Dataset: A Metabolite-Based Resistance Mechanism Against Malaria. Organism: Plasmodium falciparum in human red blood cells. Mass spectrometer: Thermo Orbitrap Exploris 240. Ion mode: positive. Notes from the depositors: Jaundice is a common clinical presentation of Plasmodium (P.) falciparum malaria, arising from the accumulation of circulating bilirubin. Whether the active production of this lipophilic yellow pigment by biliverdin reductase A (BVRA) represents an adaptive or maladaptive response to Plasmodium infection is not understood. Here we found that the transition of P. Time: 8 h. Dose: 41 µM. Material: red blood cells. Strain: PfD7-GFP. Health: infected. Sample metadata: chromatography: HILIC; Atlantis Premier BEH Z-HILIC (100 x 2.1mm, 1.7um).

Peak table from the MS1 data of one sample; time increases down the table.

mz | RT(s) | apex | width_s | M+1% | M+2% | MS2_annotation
60.0443 | 175 | 8.9e5 | 16 | - | - |
79.0210 | 180 | 2.6e6 | 9 | - | - |
60.0442 | 182 | 8.8e5 | 4 | - | - |
202.1798 | 183 | 2.3e6 | 13 | 12 | 1 | 4-Hydroxy-1-(2-hydroxyethyl)-2,2,6,6-tetramethylpiperidine, C11H23NO2 [M+H]+
188.0703 | 185 | 9.9e5 | 13 | 13 | - |
247.1437 | 186 | 1.0e7 | 17 | 15 | 1 | Hypaphorine, C14H18N2O2 [M+H]+
263.1386 | 186 | 9.5e5 | 27 | 15 | - | C14H19N2O3+
79.0210 | 188 | 2.3e6 | 7 | - | - |
74.0963 | 188 | 1.1e6 | 19 | - | - |
79.0210 | 197 | 2.0e6 | 4 | - | - |
218.1383 | 199 | 5.2e6 | 19 | 11 | - |
74.0963 | 200 | 1.1e6 | 8 | - | - |
104.1067 | 203 | 6.7e5 | 3 | - | - | Choline, C5H14NO [M]+
74.0963 | 205 | 1.1e6 | 4 | - | - |
60.0443 | 206 | 8.7e5 | 15 | - | - |
104.1068 | 208 | 2.1e7 | 4 | - | - | Choline, C5H14NO [M]+
74.0963 | 208 | 1.0e6 | 4 | - | - |
104.1068 | 214 | 5.8e7 | 6 | 9 | - | C5H14NO [M]+
79.0210 | 216 | 1.5e6 | 12 | - | - |
60.0443 | 218 | 8.7e5 | 7 | - | - |
104.1068 | 219 | 9.1e7 | 4 | 0 | - | C5H14NO+
148.1137 | 219 | 6.6e5 | 6 | - | - |
104.1068 | 223 | 9.4e7 | 5 | 5 | - | C5H14NO [M]+
104.1050 | 226 | 9.9e5 | 13 | 4 | - | C5H14NO [M]+
79.0210 | 229 | 1.3e6 | 7 | - | - |
60.0443 | 236 | 8.1e5 | 19 | - | - |
79.0210 | 237 | 1.2e6 | 19 | - | - |
74.0963 | 240 | 1.2e6 | 7 | - | - |
74.0963 | 245 | 1.2e6 | 7 | - | - |
74.0963 | 248 | 1.1e6 | 5 | - | - |
160.1329 | 252 | 1.7e7 | 11 | 10 | 1 | C8H18NO2+
161.1362 | 252 | 1.7e6 | 11 | 4 | - |
79.0210 | 255 | 1.0e6 | 11 | - | - |
60.0443 | 256 | 7.6e5 | 36 | - | - |
74.0963 | 262 | 1.0e6 | 3 | - | - |
74.0963 | 263 | 9.7e5 | 28 | - | - |
79.0210 | 266 | 8.6e5 | 29 | - | - |
120.0806 | 278 | 9.4e5 | 6 | - | - | C8H10N+
132.1017 | 279 | 1.3e6 | 6 | - | - |
172.1061 | 282 | 4.6e6 | 6 | - | - |
167.0893 | 284 | 1.6e6 | 7 | - | - |
190.0122 | 284 | 6.3e5 | 4 | - | - |
132.1017 | 286 | 6.5e6 | 6 | - | - |
126.1007 | 287 | 7.1e5 | 8 | - | - |
120.0806 | 287 | 3.4e6 | 14 | - | - | C8H10N+
132.1017 | 288 | 1.6e7 | 5 | - | - |
86.0962 | 289 | 1.6e6 | 6 | - | - | C5H12N+
152.0565 | 289 | 9.1e5 | 5 | - | - | C5H6N5O+
174.0383 | 290 | 6.6e5 | 8 | - | - |
86.0962 | 293 | 2.6e6 | 4 | - | - | C5H12N+
190.0123 | 293 | 1.6e6 | 13 | 5 | 7 |
126.1007 | 293 | 1.0e6 | 11 | - | - |
152.0565 | 293 | 1.0e6 | 6 | 7 | - | guanine, C5H5N5O [M+H]+
74.0963 | 293 | 6.0e5 | 6 | - | - |
166.0860 | 295 | 2.5e7 | 18 | 0 | 1 | C9H12NO2+
172.1061 | 295 | 9.7e6 | 18 | 4 | - |
120.0806 | 295 | 3.5e6 | 13 | 9 | - | C8H10N+
167.0893 | 295 | 2.7e6 | 16 | 5 | 1 |
781.2542 | 296 | 8.9e5 | 21 | 54 | - |
224.1278 | 297 | 3.3e6 | 19 | 13 | 1 | C12H18NO3+
139.1188 | 299 | 3.1e6 | 10 | - | - |
86.0962 | 301 | 4.8e6 | 10 | - | - | C5H12N+
79.0210 | 302 | 6.1e5 | 8 | - | - |
132.1017 | 303 | 4.9e7 | 15 | - | - |
139.1188 | 306 | 4.8e6 | 7 | - | - |
133.1049 | 306 | 3.3e6 | 10 | 3 | - |
204.1226 | 308 | 3.9e7 | 24 | 0 | 1 | Acetylcarnitine, C9H17NO4 [M+H]+
205.1260 | 308 | 3.9e6 | 24 | 8 | - |
747.2698 | 308 | 1.6e6 | 18 | 50 | 11 | C33H38F3N8O9+
132.1016 | 309 | 5.5e7 | 11 | 7 | - |
86.0962 | 309 | 6.7e6 | 8 | 5 | - | C5H12N+
86.0962 | 310 | 6.4e6 | 3 | 5 | - | C5H12N+
139.1188 | 310 | 5.5e6 | 7 | 1 | - |
262.1645 | 317 | 4.3e6 | 18 | 13 | 1 | CAR 5:0;O, C12H23NO5 [M+H]+
74.0963 | 317 | 7.9e5 | 16 | - | - |
144.1016 | 323 | 6.0e6 | 5 | - | - |
132.1017 | 324 | 1.9e7 | 4 | 0 | - |
292.1321 | 325 | 8.4e5 | 19 | 11 | 5 |
132.1017 | 332 | 4.0e7 | 13 | - | - |
86.0962 | 332 | 4.6e6 | 12 | - | - | C5H12N+
139.1188 | 332 | 3.7e6 | 11 | - | - |
144.1017 | 333 | 3.4e7 | 9 | - | - |
92.1100 | 333 | 6.2e5 | 14 | - | - |
86.0962 | 335 | 6.0e6 | 8 | 6 | - | C5H12N+
139.1188 | 336 | 5.1e6 | 9 | - | - |
86.0962 | 337 | 7.0e6 | 7 | 5 | - | C5H12N+
221.0917 | 337 | 2.8e6 | 14 | 12 | - |
747.2699 | 337 | 9.2e5 | 21 | 46 | - |
92.1100 | 337 | 6.4e5 | 7 | - | - |
132.1017 | 338 | 4.5e7 | 7 | 7 | - |
202.1547 | 338 | 1.1e6 | 21 | - | - |
287.1960 | 338 | 8.0e5 | 12 | 17 | - |
265.1113 | 340 | 1.0e7 | 24 | 12 | 4 | Thiamine, C12H17N4OS [M]+
144.1016 | 342 | 5.4e7 | 8 | 8 | - |
182.0574 | 344 | 8.1e5 | 9 | 7 | 8 |
145.1050 | 345 | 3.5e6 | 4 | 4 | - |
188.0702 | 345 | 8.7e5 | 4 | - | - |
74.0963 | 345 | 7.6e5 | 17 | - | - |
118.0860 | 346 | 1.5e6 | 3 | - | - |
144.1017 | 348 | 2.9e7 | 5 | - | - |
74.0963 | 348 | 7.9e5 | 6 | - | - |
176.1278 | 349 | 1.6e6 | 12 | 10 | - | C8H18NO3+
118.0860 | 350 | 2.8e7 | 4 | 3 | - |
205.0968 | 353 | 3.9e6 | 12 | 12 | 1 | Tryptophan, C11H12N2O2 [M+H]+
188.0703 | 354 | 2.1e6 | 13 | 12 | - |
118.0860 | 358 | 5.4e7 | 7 | - | - |
229.1543 | 362 | 5.7e6 | 26 | 12 | 1 | C11H21N2O3+
316.1610 | 362 | 2.2e6 | 16 | 13 | 1 |
118.0861 | 363 | 7.4e7 | 16 | 0 | - |
176.1391 | 363 | 1.3e6 | 19 | 8 | - | C7H18N3O2+
354.1168 | 363 | 1.2e6 | 31 | - | - |
235.1649 | 364 | 1.6e6 | 15 | 10 | 1 |
119.0892 | 365 | 4.0e6 | 12 | 2 | 1 |
74.0963 | 367 | 1.3e6 | 17 | - | - |
162.1234 | 367 | 8.1e5 | 4 | 7 | - |
188.1278 | 372 | 4.5e6 | 10 | 9 | 1 | C9H18NO3+
74.0963 | 372 | 1.5e6 | 6 | - | - |
156.0719 | 376 | 1.7e6 | 12 | - | - |
118.0860 | 377 | 4.0e6 | 6 | - | - |
150.0581 | 377 | 3.3e6 | 12 | 6 | 5 | Methionine, C5H11NO2S [M+H]+
248.1489 | 377 | 9.2e5 | 8 | 12 | - | CAR 4:0;O, C11H21NO5 [M+H]+
176.1279 | 380 | 2.5e6 | 10 | 9 | - | C8H18NO3+
138.0548 | 382 | 6.5e5 | 12 | 7 | - | C7H8NO2+
146.1174 | 387 | 2.5e7 | 10 | 7 | - | C7H16NO2+
74.0963 | 387 | 2.6e6 | 11 | - | - |
111.0915 | 392 | 8.8e5 | 30 | - | - | C6H11N2+
118.0861 | 393 | 9.1e5 | 6 | - | - |
146.0922 | 398 | 1.2e6 | 6 | 5 | - | C5H12N3O2+
111.0915 | 399 | 9.4e5 | 11 | - | - | C6H11N2+
118.0860 | 401 | 1.6e6 | 9 | - | - |
74.0963 | 403 | 3.4e6 | 9 | - | - |
241.1544 | 404 | 9.0e6 | 86 | 13 | 1 | C12H21N2O3+
176.1278 | 405 | 8.5e6 | 7 | 9 | 1 | C8H18NO3+
72.0806 | 405 | 8.4e5 | 4 | - | - |
118.0861 | 406 | 3.4e6 | 3 | - | - |
123.1028 | 406 | 8.0e5 | 4 | - | - |
130.0860 | 407 | 1.0e6 | 3 | - | - |
111.0915 | 408 | 9.1e5 | 6 | - | - | C6H11N2+
118.0860 | 409 | 7.1e6 | 4 | - | - |
72.0806 | 409 | 1.6e6 | 4 | - | - |
123.1028 | 409 | 1.3e6 | 4 | - | - |
118.0861 | 412 | 1.1e7 | 7 | - | - | C5H12NO2+
74.0963 | 412 | 2.8e6 | 7 | - | - |
202.0530 | 412 | 1.4e6 | 12 | 9 | 5 | C8H12NO3S+
160.0966 | 414 | 6.3e6 | 8 | - | - |
130.0860 | 414 | 3.3e6 | 8 | 7 | - |
118.0861 | 415 | 1.3e7 | 7 | 0 | - | C5H12NO2+
72.0807 | 415 | 2.7e6 | 4 | 5 | - |
123.1028 | 415 | 2.2e6 | 7 | - | - |
119.0894 | 417 | 7.2e5 | 7 | - | - |
72.0807 | 418 | 2.4e6 | 7 | - | - |
160.0966 | 419 | 9.8e6 | 6 | 0 | 1 |
74.0963 | 419 | 3.3e6 | 5 | - | - |
116.0703 | 419 | 1.5e6 | 4 | - | - |
161.0999 | 419 | 7.9e5 | 11 | 4 | - |
121.0872 | 421 | 1.4e6 | 4 | - | - |
203.1387 | 421 | 1.7e7 | 6 | 0 | 1 |
204.1420 | 421 | 1.6e6 | 6 | 4 | - |
74.0963 | 422 | 4.1e6 | 6 | 5 | - |
116.0704 | 423 | 1.4e7 | 3 | - | - |
111.0915 | 424 | 9.2e5 | 9 | - | - | C6H11N2+
116.0704 | 427 | 3.6e7 | 10 | 4 | - |
74.0963 | 427 | 5.2e6 | 14 | - | - |
174.1122 | 427 | 3.2e6 | 9 | 9 | 1 | C8H16NO3+
70.0650 | 427 | 2.0e6 | 9 | - | - |
121.0871 | 430 | 6.9e6 | 7 | - | - |
117.0737 | 430 | 2.0e6 | 6 | 2 | - |
116.0704 | 432 | 3.3e7 | 5 | 0 | 1 |
111.0915 | 437 | 1.1e6 | 7 | - | - | C6H11N2+
118.0861 | 439 | 7.1e5 | 15 | - | - |
74.0963 | 440 | 5.5e6 | 7 | 4 | - |
84.9111 | 441 | 6.8e5 | 4 | - | - |
74.0963 | 442 | 5.6e6 | 4 | - | - |
163.1156 | 442 | 7.6e5 | 7 | 10 | - |
84.9111 | 446 | 1.5e6 | 6 | - | - |
84.9111 | 448 | 1.3e6 | 5 | - | - |
229.1543 | 450 | 1.8e7 | 5 | 12 | - | C11H21N2O3+
74.0963 | 450 | 5.9e6 | 9 | - | - |
162.1122 | 451 | 1.9e7 | 5 | 8 | 1 | C7H16NO3+
200.0681 | 451 | 3.0e6 | 5 | 8 | 6 |
267.1102 | 451 | 8.1e5 | 5 | 13 | 7 |
122.9243 | 452 | 2.4e6 | 3 | - | - |
182.0809 | 453 | 1.4e6 | 9 | 10 | - | C9H12NO3+
124.9224 | 453 | 8.1e5 | 4 | - | - |
262.1282 | 459 | 1.4e6 | 4 | 11 | - | CAR 4:1;O2, C11H19NO6 [M+H]+
122.9243 | 462 | 2.3e7 | 8 | 1 | 17 |
206.8856 | 463 | 1.7e7 | 11 | 2 | 22 |
104.0704 | 463 | 1.8e6 | 3 | - | - | gamma-Aminobutyric acid, C4H9NO2 [M+H]+
290.8468 | 464 | 3.5e7 | 10 | 3 | 29 |
122.9243 | 464 | 2.6e7 | 8 | 1 | 15 |
458.7693 | 464 | 8.7e6 | 10 | 6 | 42 |
542.7305 | 464 | 6.7e6 | 10 | 6 | 49 |
374.8080 | 464 | 5.6e6 | 10 | 4 | 36 |
626.6916 | 464 | 3.1e6 | 10 | 8 | 56 |
710.6528 | 464 | 1.8e6 | 10 | 10 | 62 |
294.8430 | 464 | 1.2e6 | 10 | 5 | 5 |
794.6139 | 464 | 9.2e5 | 12 | 23 | 80 |
546.7263 | 464 | 7.1e5 | 9 | 7 | 14 |
462.7651 | 464 | 6.5e5 | 9 | 7 | 9 |
79.9895 | 465 | 1.8e6 | 6 | - | - |
